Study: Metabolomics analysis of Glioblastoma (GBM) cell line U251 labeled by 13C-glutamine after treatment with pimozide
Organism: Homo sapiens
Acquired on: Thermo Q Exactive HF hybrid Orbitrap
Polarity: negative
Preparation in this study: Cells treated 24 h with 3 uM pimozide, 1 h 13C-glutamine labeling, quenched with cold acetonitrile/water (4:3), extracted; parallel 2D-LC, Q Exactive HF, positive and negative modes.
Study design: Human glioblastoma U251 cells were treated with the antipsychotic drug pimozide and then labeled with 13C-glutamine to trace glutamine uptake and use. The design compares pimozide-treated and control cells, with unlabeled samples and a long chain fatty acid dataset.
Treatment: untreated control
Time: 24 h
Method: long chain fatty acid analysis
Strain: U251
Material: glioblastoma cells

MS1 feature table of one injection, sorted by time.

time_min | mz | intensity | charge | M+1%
10.24 | 376.271 | 6.4e4 | - | -
10.24 | 522.320 | 8.3e4 | - | -
10.24 | 596.293 | 5.7e4 | - | -
10.24 | 299.147 | 3.5e5 | - | -
10.24 | 257.176 | 8.5e4 | - | -
10.25 | 615.048 | 6.7e4 | - | -
10.25 | 365.141 | 2.3e5 | 1 | 28
10.25 | 397.078 | 1.3e5 | - | -
10.25 | 795.331 | 6.6e4 | - | -
10.25 | 183.176 | 5.6e4 | - | -
10.25 | 517.009 | 5.5e4 | - | -
10.26 | 612.333 | 2.4e5 | 1 | 32
10.26 | 626.349 | 1.6e5 | 1 | 39
10.26 | 519.312 | 7.2e4 | - | -
10.26 | 379.157 | 1.8e5 | 1 | 22
10.26 | 300.151 | 7.2e4 | - | -
10.26 | 597.010 | 6.3e4 | - | -
10.27 | 473.002 | 7.9e4 | - | -
10.27 | 512.336 | 7.3e4 | - | -
10.28 | 345.187 | 9.7e4 | 1 | 37
10.28 | 615.050 | 6.2e4 | - | -
10.28 | 693.035 | 6.0e4 | - | -
10.29 | 549.368 | 1.4e5 | - | -
10.29 | 325.239 | 1.4e5 | - | -
10.29 | 536.356 | 6.0e4 | - | -
10.30 | 389.180 | 6.7e4 | - | -
10.31 | 481.257 | 3.7e5 | 1 | 25
10.31 | 267.159 | 5.8e4 | - | -
10.31 | 314.083 | 9.7e4 | - | -
10.31 | 314.234 | 7.0e4 | - | -
10.31 | 299.202 | 6.8e4 | - | -
10.32 | 253.143 | 8.3e4 | - | -
10.32 | 507.747 | 5.5e4 | - | -
10.32 | 453.282 | 3.5e5 | 1 | 18
10.32 | 565.335 | 2.9e5 | - | -
10.32 | 348.222 | 1.7e5 | 1 | 20
10.32 | 313.163 | 1.1e5 | - | -
10.32 | 404.151 | 9.0e4 | - | -
10.32 | 581.021 | 5.7e4 | - | -
10.32 | 520.266 | 6.2e4 | - | -
